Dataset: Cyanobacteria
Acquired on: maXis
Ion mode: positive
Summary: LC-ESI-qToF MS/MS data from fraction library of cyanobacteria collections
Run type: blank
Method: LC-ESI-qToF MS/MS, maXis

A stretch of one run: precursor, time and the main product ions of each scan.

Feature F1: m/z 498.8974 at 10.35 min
-----
> (226.9506, 1000)
> (227.9511, 138)
> (294.9429, 109)
> (320.8618, 104)
> (362.9257, 171)
> (457.1283, 134)
> (459.1230, 124)
> (496.5526, 124)
> (496.8336, 141)
> (497.3238, 176)
-----

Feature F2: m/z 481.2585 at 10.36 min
-----
> (111.1254, 85)
> (217.1082, 77)
> (226.2575, 92)
> (411.2228, 80)
> (430.9209, 84)
> (441.2954, 517)
> (442.3036, 134)
> (478.2268, 80)
> (478.7666, 77)
> (481.2613, 1000)
-----

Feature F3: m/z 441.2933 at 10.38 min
-----
> (225.1245, 68)
> (254.9498, 64)
> (287.3208, 88)
> (315.1704, 78)
> (371.1638, 186)
> (387.3503, 64)
> (399.2451, 69)
> (439.2739, 111)
> (439.3415, 135)
> (441.2981, 1000)
-----

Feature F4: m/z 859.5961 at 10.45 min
-----
> (226.9500, 126)
> (315.1506, 85)
> (430.9118, 65)
> (439.2714, 93)
> (441.2962, 1000)
> (442.3007, 286)
> (443.0683, 72)
> (443.2930, 83)
> (473.1097, 60)
> (583.8680, 72)
-----

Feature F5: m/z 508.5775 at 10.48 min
-----
> (171.0644, 194)
> (226.9483, 172)
> (282.3203, 245)
> (371.1594, 254)
> (439.2817, 154)
> (441.2941, 1000)
> (442.3022, 245)
> (443.2979, 160)
> (492.5397, 178)
> (508.5803, 626)
-----

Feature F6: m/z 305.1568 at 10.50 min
-----
> (185.1186, 86)
> (208.9670, 62)
> (270.8854, 59)
> (280.0941, 70)
> (303.1109, 56)
> (303.1408, 42)
> (303.2727, 52)
> (305.1576, 1000)
-----

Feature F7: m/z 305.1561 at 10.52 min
-----
> (90.9737, 55)
> (129.9834, 62)
> (205.1185, 46)
> (241.1541, 51)
> (303.1177, 53)
> (305.1585, 1000)
-----

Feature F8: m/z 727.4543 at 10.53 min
-----
> (184.8940, 113)
> (189.1367, 127)
> (253.8834, 117)
> (294.9371, 111)
> (311.2527, 181)
> (441.2861, 135)
> (685.4313, 380)
> (686.4431, 234)
> (725.3838, 113)
> (727.4628, 1000)
-----

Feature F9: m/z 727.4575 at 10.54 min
-----
> (226.9494, 161)
> (306.1710, 166)
> (307.2256, 134)
> (322.8725, 152)
> (441.2950, 184)
> (685.4380, 213)
> (686.4379, 159)
> (724.4985, 134)
> (725.4094, 147)
> (727.4623, 1000)
-----

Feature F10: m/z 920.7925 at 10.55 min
-----
> (158.9630, 180)
> (226.9458, 379)
> (362.9312, 255)
> (441.2960, 1000)
> (442.2965, 335)
> (443.3018, 169)
> (502.4937, 193)
> (515.8885, 175)
> (917.6313, 149)
> (920.7910, 158)
-----

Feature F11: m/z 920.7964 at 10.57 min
-----
> (226.9527, 252)
> (243.9409, 92)
> (441.2967, 1000)
> (442.3021, 332)
> (443.3041, 86)
> (566.8929, 117)
> (579.0963, 74)
> (719.8477, 85)
> (917.6292, 237)
> (918.6400, 70)
-----

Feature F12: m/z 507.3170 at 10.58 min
-----
> (199.0947, 82)
> (238.9088, 101)
> (339.0833, 95)
> (371.1649, 119)
> (437.2400, 138)
> (441.2959, 1000)
> (442.3019, 239)
> (443.3019, 130)
> (475.8093, 85)
> (504.3223, 155)
-----

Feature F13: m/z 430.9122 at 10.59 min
-----
> (158.9662, 89)
> (226.9511, 1000)
> (228.9529, 71)
> (307.2596, 65)
> (311.2951, 139)
> (362.9294, 143)
> (366.1637, 65)
> (429.1684, 103)
> (429.2385, 95)
> (429.3196, 232)
-----

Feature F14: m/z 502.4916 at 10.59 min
-----
> (129.9829, 85)
> (134.1174, 83)
> (226.9532, 128)
> (227.9513, 89)
> (433.1823, 85)
> (437.2352, 108)
> (441.2953, 152)
> (468.3157, 98)
> (500.5159, 383)
> (502.4921, 1000)
-----

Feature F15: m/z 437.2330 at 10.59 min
-----
> (139.1346, 140)
> (223.2227, 117)
> (232.9814, 123)
> (242.2855, 126)
> (367.0401, 137)
> (371.1576, 207)
> (416.1963, 148)
> (435.2142, 126)
> (435.2819, 115)
> (437.2349, 1000)
-----

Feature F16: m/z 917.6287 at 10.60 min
-----
> (158.9616, 229)
> (186.0342, 84)
> (226.9497, 243)
> (315.1586, 141)
> (352.9231, 84)
> (421.9037, 84)
> (430.9086, 106)
> (441.2973, 1000)
> (442.2971, 270)
> (443.3044, 133)
-----

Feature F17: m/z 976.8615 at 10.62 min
-----
> (158.9617, 227)
> (226.9523, 252)
> (362.9304, 296)
> (430.9119, 201)
> (441.2975, 1000)
> (442.2976, 269)
> (443.3003, 108)
> (558.5588, 105)
> (702.8630, 125)
> (838.8345, 102)
-----

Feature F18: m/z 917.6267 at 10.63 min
-----
> (158.9677, 80)
> (226.9509, 234)
> (236.9867, 83)
> (441.2950, 1000)
> (442.2987, 222)
> (443.3028, 93)
> (500.5065, 67)
> (719.8488, 80)
> (789.9905, 72)
> (917.6313, 220)
-----

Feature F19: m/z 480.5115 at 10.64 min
-----
> (256.2904, 170)
> (371.2250, 34)
> (441.3445, 1000)
> (442.3492, 290)
> (442.4534, 40)
> (443.3466, 64)
> (445.3634, 41)
> (477.3368, 33)
> (477.3640, 67)
> (477.5421, 40)
-----

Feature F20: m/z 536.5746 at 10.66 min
-----
> (122.1247, 738)
> (192.1538, 386)
> (226.9987, 524)
> (271.0423, 414)
> (284.3555, 1000)
> (493.6721, 586)
> (520.6551, 890)
> (533.7053, 400)
> (534.6764, 504)
> (535.0236, 407)
-----

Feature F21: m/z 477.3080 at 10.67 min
-----
> (135.0340, 431)
> (208.2560, 333)
> (226.1719, 396)
> (256.3215, 1000)
> (284.3525, 316)
> (441.3996, 506)
> (474.2260, 328)
> (474.4230, 293)
> (475.2108, 684)
> (475.4334, 448)
-----

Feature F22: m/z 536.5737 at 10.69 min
-----
> (255.0594, 334)
> (256.3197, 402)
> (284.3565, 1000)
> (286.1230, 367)
> (402.0320, 633)
> (453.9009, 367)
> (492.6626, 442)
> (534.4714, 422)
> (534.7131, 558)
> (534.9373, 347)
-----

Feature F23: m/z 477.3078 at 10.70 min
-----
> (172.1524, 366)
> (174.1454, 340)
> (228.2818, 392)
> (242.3020, 397)
> (256.3190, 1000)
> (257.1488, 299)
> (284.3550, 577)
> (441.3939, 330)
> (475.2005, 510)
> (475.4037, 557)
-----

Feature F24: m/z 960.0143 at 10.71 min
-----
> (159.0011, 607)
> (226.9989, 851)
> (275.2361, 551)
> (363.0092, 1000)
> (433.0497, 542)
> (441.3918, 533)
> (442.4008, 738)
> (477.4125, 598)
> (480.6883, 626)
> (538.6973, 701)
-----

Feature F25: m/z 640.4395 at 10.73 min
-----
> (173.1765, 463)
> (226.9784, 694)
> (243.2058, 455)
> (283.2934, 603)
> (284.2962, 628)
> (371.2062, 859)
> (570.3800, 496)
> (637.4661, 496)
> (638.5300, 1000)
> (638.7687, 504)
-----

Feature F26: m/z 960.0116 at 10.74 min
-----
> (148.9053, 63)
> (191.0941, 64)
> (222.8698, 69)
> (226.9753, 195)
> (271.0091, 69)
> (441.3445, 145)
> (480.5650, 1000)
> (481.5696, 320)
> (482.5734, 104)
> (826.9122, 63)
-----

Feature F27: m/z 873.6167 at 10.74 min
-----
> (158.9820, 157)
> (226.9747, 352)
> (265.9947, 122)
> (430.9593, 129)
> (441.3436, 683)
> (442.3442, 205)
> (455.3649, 1000)
> (456.3663, 201)
> (457.3210, 148)
> (457.3600, 148)
-----

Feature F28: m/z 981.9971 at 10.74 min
-----
> (226.9754, 239)
> (281.6882, 100)
> (352.9619, 102)
> (430.9631, 114)
> (441.3436, 177)
> (442.3481, 319)
> (502.5497, 1000)
> (503.5580, 311)
> (619.9213, 102)
> (980.4083, 125)
-----

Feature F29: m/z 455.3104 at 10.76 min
-----
> (226.9828, 443)
> (287.1794, 481)
> (337.1953, 472)
> (371.1869, 434)
> (385.2167, 462)
> (385.2753, 566)
> (419.2889, 557)
> (452.1983, 547)
> (453.3193, 453)
> (453.3475, 1000)
-----

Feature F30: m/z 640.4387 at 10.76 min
-----
> (158.9833, 521)
> (226.9797, 1000)
> (265.9977, 337)
> (283.2919, 917)
> (430.9491, 396)
> (447.9635, 391)
> (497.3942, 426)
> (569.3684, 438)
> (638.5134, 355)
> (638.6619, 343)
-----

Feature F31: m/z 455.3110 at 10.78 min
-----
> (175.0560, 1000)
> (217.1555, 616)
> (246.1587, 586)
> (371.2386, 515)
> (412.8599, 505)
> (413.2887, 535)
> (413.3535, 555)
> (415.3751, 727)
> (453.2775, 616)
> (453.3542, 637)
-----

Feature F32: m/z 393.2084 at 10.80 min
-----
> (116.0732, 444)
> (176.0440, 568)
> (226.9929, 518)
> (259.9969, 617)
> (350.2653, 543)
> (377.2307, 568)
> (390.2916, 617)
> (391.2853, 1000)
> (391.3382, 543)
> (391.3658, 518)
-----

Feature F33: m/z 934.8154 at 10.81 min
-----
> (227.0027, 375)
> (431.0106, 161)
> (441.3893, 183)
> (455.4112, 1000)
> (456.4178, 235)
> (457.4078, 149)
> (457.4369, 156)
> (502.6104, 198)
> (931.4258, 132)
> (932.4354, 185)
-----

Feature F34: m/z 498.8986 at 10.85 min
-----
> (172.1385, 107)
> (226.9759, 1000)
> (294.9713, 200)
> (362.9659, 195)
> (441.3625, 107)
> (455.3625, 816)
> (456.3709, 289)
> (495.5866, 243)
> (497.2877, 169)
> (497.3757, 188)
-----

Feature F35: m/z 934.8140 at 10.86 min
-----
> (226.9743, 262)
> (332.9660, 104)
> (362.9620, 95)
> (430.9592, 117)
> (441.3433, 176)
> (442.3472, 172)
> (455.3624, 1000)
> (456.3672, 341)
> (502.5515, 107)
> (931.3231, 125)
-----

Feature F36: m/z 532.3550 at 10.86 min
-----
> (226.9772, 884)
> (284.3263, 625)
> (311.3365, 654)
> (342.3068, 567)
> (447.9596, 587)
> (491.3676, 587)
> (529.3798, 904)
> (529.6097, 1000)
> (530.3763, 606)
> (530.5847, 673)
-----

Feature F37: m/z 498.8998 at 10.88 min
-----
> (158.9652, 337)
> (226.9528, 813)
> (294.9434, 132)
> (362.9254, 307)
> (455.3105, 1000)
> (456.3151, 518)
> (495.5805, 166)
> (496.1194, 132)
> (496.5401, 288)
> (497.3078, 177)
-----

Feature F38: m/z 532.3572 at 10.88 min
-----
> (362.9305, 620)
> (397.2206, 430)
> (529.3184, 394)
> (529.7881, 387)
> (530.3231, 641)
> (530.3640, 366)
> (530.4019, 486)
> (530.4729, 366)
> (530.5245, 627)
> (532.3593, 1000)
-----

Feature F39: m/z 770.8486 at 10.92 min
-----
> (158.9625, 212)
> (226.9516, 1000)
> (227.9529, 136)
> (299.0862, 114)
> (316.7403, 117)
> (362.9266, 129)
> (430.9120, 225)
> (498.9038, 417)
> (566.8962, 167)
> (634.8781, 184)
-----

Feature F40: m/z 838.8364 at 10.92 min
-----
> (158.9646, 273)
> (226.9520, 1000)
> (362.9290, 186)
> (430.9133, 140)
> (566.8856, 383)
> (567.8846, 140)
> (634.8714, 298)
> (702.8692, 201)
> (770.8584, 152)
> (771.4846, 209)
-----

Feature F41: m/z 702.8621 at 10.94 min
-----
> (158.9636, 659)
> (226.9493, 1000)
> (265.9711, 125)
> (362.9302, 306)
> (430.9115, 906)
> (431.9166, 116)
> (498.8996, 347)
> (563.1122, 124)
> (566.8898, 347)
> (702.8622, 155)
-----

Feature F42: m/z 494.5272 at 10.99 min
-----
> (226.9502, 238)
> (242.2473, 84)
> (242.2820, 54)
> (270.2793, 50)
> (362.9286, 97)
> (455.3106, 499)
> (456.3149, 118)
> (491.3027, 79)
> (492.7992, 74)
> (494.5294, 1000)
-----

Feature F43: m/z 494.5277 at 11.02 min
-----
> (109.0995, 39)
> (158.9644, 89)
> (226.9512, 160)
> (242.2514, 125)
> (256.2682, 63)
> (270.2791, 98)
> (455.1304, 43)
> (455.3134, 237)
> (456.3153, 79)
> (494.5296, 1000)
-----

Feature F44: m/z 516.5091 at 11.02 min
-----
> (226.9498, 428)
> (243.9424, 100)
> (325.1822, 96)
> (362.9297, 193)
> (395.2219, 98)
> (475.1075, 129)
> (477.3122, 135)
> (503.2882, 104)
> (514.5229, 127)
> (516.5089, 1000)
-----

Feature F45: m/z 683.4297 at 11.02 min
-----
> (150.1269, 166)
> (158.9670, 82)
> (226.9519, 179)
> (281.0509, 87)
> (355.0785, 99)
> (357.0739, 68)
> (359.0262, 119)
> (429.0912, 72)
> (597.3152, 91)
> (683.4332, 1000)
-----

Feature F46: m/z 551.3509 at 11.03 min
-----
> (119.0227, 107)
> (130.1599, 103)
> (284.2995, 99)
> (285.3028, 101)
> (288.1604, 99)
> (381.8266, 101)
> (481.2558, 258)
> (492.5368, 123)
> (543.5635, 117)
> (551.3518, 1000)
-----

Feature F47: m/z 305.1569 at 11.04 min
-----
> (91.0549, 44)
> (104.9491, 35)
> (159.0715, 33)
> (212.2352, 32)
> (285.3026, 32)
> (294.0102, 32)
> (303.1042, 79)
> (303.1469, 44)
> (303.1951, 51)
> (305.1576, 1000)
-----

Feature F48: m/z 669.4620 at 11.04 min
-----
> (136.1122, 256)
> (226.9501, 146)
> (242.9270, 139)
> (283.2658, 213)
> (311.2932, 177)
> (362.9226, 268)
> (430.9139, 204)
> (498.9089, 187)
> (667.3925, 225)
> (669.4641, 1000)
-----

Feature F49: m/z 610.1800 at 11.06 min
-----
> (149.0452, 236)
> (221.0846, 300)
> (226.9482, 227)
> (239.0900, 321)
> (266.9991, 282)
> (281.0529, 271)
> (355.0705, 713)
> (356.0712, 435)
> (357.0717, 315)
> (610.1836, 1000)
-----

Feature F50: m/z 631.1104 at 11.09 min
-----
> (136.1164, 202)
> (150.1274, 374)
> (158.9619, 313)
> (226.9486, 1000)
> (362.9276, 616)
> (430.9139, 574)
> (498.9001, 147)
> (627.3942, 125)
> (628.8721, 133)
> (631.1141, 939)
-----

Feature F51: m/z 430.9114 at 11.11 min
-----
> (158.9632, 262)
> (221.9551, 77)
> (226.9507, 1000)
> (227.9622, 88)
> (311.2958, 94)
> (312.3042, 103)
> (428.2307, 74)
> (428.2918, 90)
> (428.7291, 75)
> (429.3132, 151)
-----

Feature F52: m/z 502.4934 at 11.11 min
-----
> (190.1610, 54)
> (226.9511, 130)
> (343.7052, 57)
> (433.2116, 57)
> (434.2312, 65)
> (437.2374, 89)
> (438.2422, 68)
> (496.8339, 55)
> (500.5179, 291)
> (502.4943, 1000)
-----

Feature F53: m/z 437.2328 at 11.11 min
-----
> (135.0006, 67)
> (185.8905, 89)
> (221.1169, 73)
> (232.9785, 70)
> (300.9715, 91)
> (371.1597, 167)
> (421.2829, 67)
> (435.1564, 81)
> (435.2504, 131)
> (437.2362, 1000)
-----

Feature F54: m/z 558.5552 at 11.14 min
-----
> (158.9625, 65)
> (216.9247, 64)
> (226.9484, 81)
> (323.1294, 70)
> (353.9149, 66)
> (511.7735, 67)
> (517.5234, 83)
> (554.8740, 60)
> (555.4832, 75)
> (558.5566, 1000)
-----

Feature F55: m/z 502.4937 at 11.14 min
-----
> (226.9473, 242)
> (252.8847, 83)
> (294.9439, 76)
> (299.9574, 85)
> (302.9773, 85)
> (437.2339, 123)
> (453.7838, 78)
> (498.7921, 85)
> (500.5157, 446)
> (502.4967, 1000)
-----

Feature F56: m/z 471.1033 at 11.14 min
-----
> (116.0540, 158)
> (128.1404, 299)
> (172.1135, 202)
> (265.9622, 160)
> (429.1249, 111)
> (469.2591, 166)
> (469.2704, 137)
> (469.3279, 970)
> (469.3809, 343)
> (471.1064, 1000)
-----

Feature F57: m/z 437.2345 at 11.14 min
-----
> (116.0584, 88)
> (188.9927, 86)
> (265.9668, 86)
> (320.9296, 90)
> (353.2413, 88)
> (369.1442, 165)
> (371.1689, 92)
> (434.2085, 88)
> (435.2022, 128)
> (437.2346, 1000)
-----

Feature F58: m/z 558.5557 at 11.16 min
-----
> (124.0821, 58)
> (130.1626, 61)
> (142.9065, 67)
> (352.9037, 58)
> (469.2426, 72)
> (516.5130, 81)
> (521.3489, 76)
> (554.5785, 67)
> (555.3139, 71)
> (558.5567, 1000)
-----

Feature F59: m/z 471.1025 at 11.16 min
-----
> (133.1054, 89)
> (172.1143, 284)
> (226.9516, 119)
> (265.9617, 128)
> (269.0405, 89)
> (286.0363, 93)
> (315.1332, 80)
> (469.3273, 1000)
> (469.3778, 180)
> (471.1070, 629)
-----

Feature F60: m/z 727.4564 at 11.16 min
-----
> (204.9526, 91)
> (226.9503, 105)
> (265.9660, 90)
> (285.9522, 98)
> (441.3015, 113)
> (685.4417, 155)
> (686.4376, 116)
> (695.8922, 88)
> (725.6855, 144)
> (727.4565, 1000)
-----

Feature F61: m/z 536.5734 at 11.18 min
-----
> (265.9620, 32)
> (284.2948, 104)
> (285.2978, 27)
> (469.3296, 22)
> (492.5602, 24)
> (493.5486, 19)
> (494.5284, 41)
> (533.3605, 20)
> (534.5605, 27)
> (536.5769, 1000)
-----

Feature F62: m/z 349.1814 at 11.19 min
-----
> (160.1338, 47)
> (168.9805, 50)
> (191.0296, 67)
> (197.2004, 109)
> (209.1193, 52)
> (292.0967, 53)
> (346.8936, 57)
> (347.1834, 58)
> (347.2119, 55)
> (349.1837, 1000)
-----

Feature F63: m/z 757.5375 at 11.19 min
-----
> (149.1324, 116)
> (226.9490, 261)
> (230.9786, 103)
> (245.1164, 103)
> (320.8696, 106)
> (430.9097, 137)
> (692.6843, 96)
> (754.5820, 110)
> (755.4385, 177)
> (757.5452, 1000)
-----

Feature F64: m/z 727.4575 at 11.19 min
-----
> (226.9504, 296)
> (252.8746, 125)
> (265.9814, 101)
> (498.9022, 148)
> (503.0557, 93)
> (521.9861, 108)
> (685.4332, 139)
> (686.4375, 92)
> (690.9831, 93)
> (727.4608, 1000)
-----

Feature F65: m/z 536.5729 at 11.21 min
-----
> (226.9511, 39)
> (254.2988, 36)
> (265.9661, 23)
> (284.2941, 169)
> (368.3842, 25)
> (492.5530, 45)
> (494.5305, 30)
> (520.5516, 26)
> (534.5618, 24)
> (536.5772, 1000)
-----

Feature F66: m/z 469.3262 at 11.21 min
-----
> (116.0513, 131)
> (172.1146, 153)
> (175.1594, 77)
> (189.0217, 95)
> (265.9654, 204)
> (289.0878, 81)
> (330.9724, 75)
> (417.3842, 80)
> (467.5440, 101)
> (469.3306, 1000)
-----

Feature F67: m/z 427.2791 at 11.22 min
-----
> (150.1476, 103)
> (153.0019, 116)
> (158.9650, 116)
> (226.9531, 1000)
> (239.1279, 124)
> (259.0430, 105)
> (357.1827, 103)
> (358.1478, 114)
> (368.2015, 112)
> (393.4490, 101)
-----

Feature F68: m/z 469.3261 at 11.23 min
-----
> (116.0521, 104)
> (172.1162, 136)
> (265.9616, 212)
> (286.0356, 63)
> (466.3147, 72)
> (466.5293, 71)
> (466.8246, 66)
> (467.2411, 89)
> (467.4965, 94)
> (469.3306, 1000)
-----

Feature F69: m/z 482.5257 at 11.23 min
-----
> (150.1306, 72)
> (228.2308, 119)
> (254.2824, 141)
> (255.2837, 95)
> (256.2664, 129)
> (258.2732, 105)
> (441.2953, 433)
> (442.3033, 263)
> (480.5142, 876)
> (482.5290, 1000)
-----

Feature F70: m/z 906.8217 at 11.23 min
-----
> (226.9514, 1000)
> (227.9568, 166)
> (362.9262, 351)
> (430.9175, 153)
> (567.9058, 173)
> (634.8714, 200)
> (702.8686, 214)
> (770.8572, 171)
> (903.5651, 315)
> (904.5807, 222)
-----

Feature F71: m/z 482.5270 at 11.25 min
-----
> (179.0925, 46)
> (254.2797, 57)
> (441.2993, 425)
> (442.3029, 198)
> (443.2865, 46)
> (443.3170, 49)
> (447.0710, 42)
> (453.2893, 41)
> (480.5167, 655)
> (482.5312, 1000)
-----

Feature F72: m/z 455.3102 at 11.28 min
-----
> (289.0810, 67)
> (321.2549, 86)
> (367.1405, 115)
> (372.2027, 87)
> (387.2109, 71)
> (422.8008, 93)
> (453.2393, 81)
> (453.7552, 73)
> (453.7993, 126)
> (455.3147, 1000)
-----

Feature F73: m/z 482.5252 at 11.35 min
-----
> (241.2800, 64)
> (254.2838, 167)
> (256.2695, 65)
> (265.9652, 66)
> (347.1487, 61)
> (441.2953, 500)
> (442.2988, 230)
> (443.3004, 71)
> (480.5149, 235)
> (482.5287, 1000)
-----

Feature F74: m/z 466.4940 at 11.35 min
-----
> (129.9898, 163)
> (226.9457, 108)
> (242.2491, 127)
> (243.9396, 118)
> (265.9636, 171)
> (298.9759, 98)
> (463.2771, 345)
> (463.7841, 196)
> (464.3027, 171)
> (466.4993, 1000)
-----

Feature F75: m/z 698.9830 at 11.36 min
-----
> (226.9484, 955)
> (244.1634, 116)
> (247.8372, 118)
> (311.2926, 270)
> (362.9262, 205)
> (430.9137, 551)
> (498.8990, 274)
> (566.8891, 317)
> (641.5637, 150)
> (698.9890, 1000)
-----

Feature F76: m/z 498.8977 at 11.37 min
-----
> (158.9646, 252)
> (226.9510, 1000)
> (294.9411, 134)
> (362.9269, 234)
> (430.9024, 99)
> (455.3079, 147)
> (456.3178, 117)
> (495.5232, 140)
> (496.3293, 95)
> (496.5333, 111)
-----

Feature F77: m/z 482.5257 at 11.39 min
-----
> (171.9817, 62)
> (198.9942, 58)
> (256.2607, 111)
> (316.1604, 62)
> (349.1808, 83)
> (411.1949, 55)
> (441.2974, 433)
> (442.3029, 190)
> (480.5127, 159)
> (482.5293, 1000)
-----

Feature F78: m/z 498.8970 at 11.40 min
-----
> (158.9639, 215)
> (226.9510, 1000)
> (227.9541, 90)
> (320.8602, 105)
> (362.9297, 191)
> (455.3146, 223)
> (456.3196, 93)
> (495.5297, 132)
> (496.3252, 95)
> (496.5367, 110)
-----

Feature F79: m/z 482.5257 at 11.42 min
-----
> (258.2765, 77)
> (259.2771, 92)
> (316.1607, 57)
> (441.2984, 380)
> (442.2913, 103)
> (464.5210, 92)
> (480.2229, 61)
> (480.3547, 56)
> (480.5143, 297)
> (482.5293, 1000)
-----

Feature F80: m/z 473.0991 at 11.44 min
-----
> (116.0517, 93)
> (172.1141, 523)
> (204.0878, 88)
> (286.0284, 110)
> (470.2947, 123)
> (470.3312, 107)
> (470.4902, 104)
> (471.1035, 1000)
> (471.3314, 105)
> (473.1048, 646)
-----

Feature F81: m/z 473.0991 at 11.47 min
-----
> (116.0519, 219)
> (122.0952, 159)
> (172.1153, 513)
> (265.9618, 266)
> (270.9721, 165)
> (470.3908, 125)
> (470.4944, 111)
> (471.1046, 1000)
> (471.1992, 133)
> (473.1021, 668)
-----

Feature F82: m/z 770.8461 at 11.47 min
-----
> (158.9654, 330)
> (226.9520, 1000)
> (266.0138, 148)
> (268.2973, 141)
> (362.9234, 307)
> (430.9108, 371)
> (498.8958, 606)
> (499.9093, 164)
> (566.8907, 524)
> (634.8754, 542)
-----

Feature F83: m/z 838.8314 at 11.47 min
-----
> (161.0232, 109)
> (226.9515, 1000)
> (360.2558, 97)
> (362.9261, 103)
> (430.9164, 127)
> (566.8865, 234)
> (567.8808, 104)
> (634.8704, 195)
> (702.8591, 97)
> (770.8488, 141)
-----

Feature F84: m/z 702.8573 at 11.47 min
-----
> (226.9508, 633)
> (227.9516, 124)
> (294.9358, 167)
> (362.9236, 243)
> (430.9116, 1000)
> (498.9032, 386)
> (566.8868, 139)
> (698.9842, 205)
> (699.4932, 296)
> (699.6488, 128)
-----

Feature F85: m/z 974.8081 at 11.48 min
-----
> (158.9642, 161)
> (226.9498, 1000)
> (362.9221, 370)
> (430.9113, 216)
> (441.2969, 211)
> (442.2977, 148)
> (566.8894, 243)
> (702.8633, 140)
> (770.8644, 201)
> (838.8519, 251)
-----

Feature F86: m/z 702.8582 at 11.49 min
-----
> (158.9625, 562)
> (226.9522, 600)
> (294.9463, 154)
> (362.9246, 391)
> (430.9153, 1000)
> (431.9195, 192)
> (566.8819, 228)
> (698.9833, 326)
> (699.4905, 208)
> (699.9989, 190)
-----

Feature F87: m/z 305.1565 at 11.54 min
-----
> (129.9812, 42)
> (143.0617, 47)
> (167.1156, 38)
> (189.0247, 43)
> (218.1067, 36)
> (231.0486, 37)
> (272.8512, 48)
> (303.1185, 68)
> (303.1415, 108)
> (305.1589, 1000)
-----

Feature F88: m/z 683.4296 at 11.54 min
-----
> (129.9835, 79)
> (158.9609, 81)
> (226.9520, 201)
> (227.1239, 76)
> (251.1797, 79)
> (320.8596, 76)
> (356.9140, 84)
> (614.3416, 82)
> (648.4653, 84)
> (683.4324, 1000)
-----

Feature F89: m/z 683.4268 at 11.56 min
-----
> (158.9607, 128)
> (226.9490, 229)
> (270.9781, 155)
> (282.2770, 126)
> (297.2866, 191)
> (362.9251, 159)
> (447.9015, 136)
> (680.9461, 122)
> (681.7097, 130)
> (683.4338, 1000)
-----

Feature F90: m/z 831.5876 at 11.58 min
-----
> (221.0763, 71)
> (226.9512, 222)
> (265.9596, 89)
> (267.0852, 129)
> (446.9186, 66)
> (498.8979, 86)
> (538.5852, 89)
> (607.3406, 84)
> (719.4691, 164)
> (831.5957, 1000)
-----

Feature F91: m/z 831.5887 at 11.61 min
-----
> (226.9494, 191)
> (265.9583, 121)
> (267.0861, 87)
> (285.0952, 198)
> (363.9341, 103)
> (430.9150, 104)
> (692.8453, 89)
> (719.4751, 101)
> (829.5312, 80)
> (831.5951, 1000)
-----

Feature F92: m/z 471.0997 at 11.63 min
-----
> (116.0518, 164)
> (172.1148, 139)
> (270.9766, 70)
> (409.2371, 67)
> (468.3156, 73)
> (468.8184, 84)
> (469.2507, 161)
> (469.3221, 262)
> (469.3887, 167)
> (471.1055, 1000)
-----

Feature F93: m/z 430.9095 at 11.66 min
-----
> (90.9739, 53)
> (158.9614, 149)
> (226.9508, 1000)
> (227.9536, 53)
> (259.1045, 59)
> (311.2926, 75)
> (417.2268, 70)
> (429.2389, 150)
> (429.2799, 103)
> (429.3164, 209)
-----

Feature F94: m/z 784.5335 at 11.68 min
-----
> (122.0957, 1000)
> (123.0981, 167)
> (124.0942, 175)
> (158.9635, 157)
> (226.9534, 449)
> (362.9282, 219)
> (430.9218, 150)
> (447.9023, 224)
> (663.4583, 280)
> (664.4570, 159)
-----

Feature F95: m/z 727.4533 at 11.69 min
-----
> (158.9634, 26)
> (226.9515, 48)
> (685.4365, 1000)
> (686.4409, 516)
> (687.4423, 129)
> (725.5875, 23)
> (727.4603, 148)
-----

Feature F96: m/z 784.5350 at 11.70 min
-----
> (122.0966, 1000)
> (123.0949, 140)
> (158.9631, 114)
> (226.9512, 371)
> (243.9491, 129)
> (312.9600, 93)
> (430.9150, 124)
> (583.8795, 91)
> (781.5218, 172)
> (784.5388, 124)
-----

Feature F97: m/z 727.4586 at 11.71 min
-----
> (227.9468, 25)
> (320.8636, 21)
> (685.4360, 1000)
> (686.4387, 598)
> (687.4413, 108)
> (689.4612, 21)
> (727.4622, 124)
-----

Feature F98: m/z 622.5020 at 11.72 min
-----
> (158.9620, 187)
> (265.9635, 152)
> (282.3163, 248)
> (581.4877, 1000)
> (582.4843, 341)
> (583.4848, 600)
> (584.4920, 191)
> (619.3956, 187)
> (620.4231, 178)
> (620.6769, 174)
-----

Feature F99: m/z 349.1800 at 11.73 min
-----
> (142.1230, 48)
> (293.1660, 47)
> (311.1278, 44)
> (313.1671, 50)
> (347.1628, 57)
> (347.2627, 41)
> (349.1837, 1000)
-----

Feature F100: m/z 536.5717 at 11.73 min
-----
> (158.9619, 98)
> (226.9543, 148)
> (265.9608, 110)
> (282.3246, 103)
> (284.2934, 242)
> (492.5382, 103)
> (533.5259, 112)
> (534.5578, 153)
> (534.6053, 147)
> (536.5746, 1000)
-----

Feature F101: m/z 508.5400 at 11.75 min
-----
> (256.2639, 115)
> (257.2659, 39)
> (265.9719, 47)
> (284.2946, 49)
> (371.1537, 33)
> (439.1523, 39)
> (441.2900, 132)
> (505.5204, 55)
> (506.5309, 93)
> (508.5443, 1000)
-----

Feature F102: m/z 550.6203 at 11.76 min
-----
> (296.3286, 187)
> (347.9919, 145)
> (481.2606, 147)
> (492.5457, 232)
> (508.5421, 645)
> (509.5489, 156)
> (547.4017, 159)
> (548.3104, 185)
> (548.5730, 398)
> (550.6277, 1000)
-----

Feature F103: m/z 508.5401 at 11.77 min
-----
> (256.2649, 136)
> (257.2695, 21)
> (284.2926, 43)
> (437.2344, 18)
> (439.1582, 17)
> (441.2953, 48)
> (471.1046, 23)
> (505.5161, 24)
> (506.5243, 49)
> (508.5457, 1000)
-----

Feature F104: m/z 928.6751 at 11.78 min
-----
> (226.9510, 746)
> (305.0977, 336)
> (323.1105, 632)
> (341.1276, 314)
> (430.9153, 386)
> (469.9263, 350)
> (859.5368, 327)
> (925.6472, 391)
> (926.6559, 677)
> (928.6832, 1000)
-----

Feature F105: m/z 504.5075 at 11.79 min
-----
> (256.2652, 898)
> (284.2951, 310)
> (371.1657, 196)
> (436.3094, 176)
> (437.2310, 639)
> (439.1512, 190)
> (501.2960, 188)
> (501.5163, 196)
> (502.2675, 247)
> (504.5139, 1000)
-----

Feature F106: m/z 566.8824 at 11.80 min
-----
> (158.9648, 724)
> (226.9509, 1000)
> (282.3138, 239)
> (284.2946, 348)
> (294.9392, 299)
> (362.9262, 752)
> (430.9162, 179)
> (522.5575, 286)
> (523.5591, 167)
> (564.6094, 404)
-----

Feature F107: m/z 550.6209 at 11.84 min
-----
> (226.9536, 170)
> (243.9425, 160)
> (254.2843, 271)
> (256.2581, 129)
> (506.5655, 139)
> (507.5665, 143)
> (508.5472, 877)
> (509.5462, 266)
> (548.5770, 172)
> (550.6245, 1000)
-----

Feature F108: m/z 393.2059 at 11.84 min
-----
> (90.9777, 45)
> (226.9487, 48)
> (243.9408, 49)
> (306.7071, 40)
> (309.9919, 38)
> (325.2307, 48)
> (329.2375, 40)
> (390.2392, 46)
> (391.2896, 60)
> (393.2105, 1000)
-----

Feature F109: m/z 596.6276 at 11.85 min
-----
> (184.1104, 112)
> (362.9287, 115)
> (430.9098, 120)
> (492.5500, 155)
> (525.2949, 132)
> (553.4504, 1000)
> (554.4507, 331)
> (555.4476, 469)
> (594.4838, 151)
> (594.6583, 120)
-----

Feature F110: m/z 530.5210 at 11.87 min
-----
> (158.9646, 14)
> (197.9766, 13)
> (226.9509, 79)
> (227.9513, 27)
> (243.9428, 15)
> (270.9785, 16)
> (527.2913, 15)
> (528.3831, 18)
> (528.5529, 57)
> (530.5263, 1000)
-----

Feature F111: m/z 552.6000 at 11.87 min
-----
> (158.9732, 145)
> (254.2832, 198)
> (256.2575, 154)
> (508.5467, 947)
> (509.5491, 435)
> (520.5692, 147)
> (549.3113, 150)
> (549.5789, 210)
> (550.5875, 523)
> (550.6251, 1000)
-----

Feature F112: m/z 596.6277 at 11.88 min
-----
> (226.9529, 118)
> (323.0448, 120)
> (492.5461, 183)
> (553.4502, 1000)
> (554.4528, 328)
> (555.4523, 399)
> (556.4542, 312)
> (593.6348, 130)
> (594.4570, 185)
> (596.6339, 213)
-----

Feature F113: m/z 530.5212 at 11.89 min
-----
> (158.9617, 17)
> (177.1137, 16)
> (226.9498, 43)
> (243.9389, 19)
> (458.2659, 13)
> (458.5580, 12)
> (512.2295, 12)
> (521.3726, 12)
> (528.5448, 70)
> (530.5256, 1000)
-----

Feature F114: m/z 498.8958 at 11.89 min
-----
> (158.9647, 274)
> (226.9505, 1000)
> (294.9347, 109)
> (362.9296, 212)
> (430.8973, 115)
> (456.3116, 114)
> (496.3259, 157)
> (496.5462, 114)
> (496.8253, 132)
> (497.3520, 140)
-----

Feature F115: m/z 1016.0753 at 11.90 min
-----
> (226.9533, 280)
> (265.9590, 156)
> (349.1257, 123)
> (498.8936, 103)
> (508.5426, 1000)
> (509.5464, 173)
> (511.5541, 102)
> (515.8876, 123)
> (812.8297, 79)
> (1013.7081, 84)
-----

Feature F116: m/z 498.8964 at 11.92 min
-----
> (158.9618, 309)
> (226.9510, 1000)
> (333.1158, 139)
> (362.9270, 339)
> (363.9184, 130)
> (455.3066, 174)
> (496.5440, 254)
> (496.8250, 122)
> (497.2434, 112)
> (497.3834, 130)
-----

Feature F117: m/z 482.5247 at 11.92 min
-----
> (148.9382, 120)
> (158.9623, 158)
> (189.1067, 101)
> (254.2845, 118)
> (255.2934, 103)
> (281.9359, 103)
> (441.2968, 285)
> (442.3012, 144)
> (480.5172, 240)
> (482.5268, 1000)
-----

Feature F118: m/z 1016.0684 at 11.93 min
-----
> (215.9870, 67)
> (226.9518, 245)
> (270.9774, 114)
> (362.9268, 84)
> (508.5410, 1000)
> (509.5473, 396)
> (510.5497, 193)
> (742.8703, 67)
> (1012.7097, 73)
> (1013.7273, 106)
-----
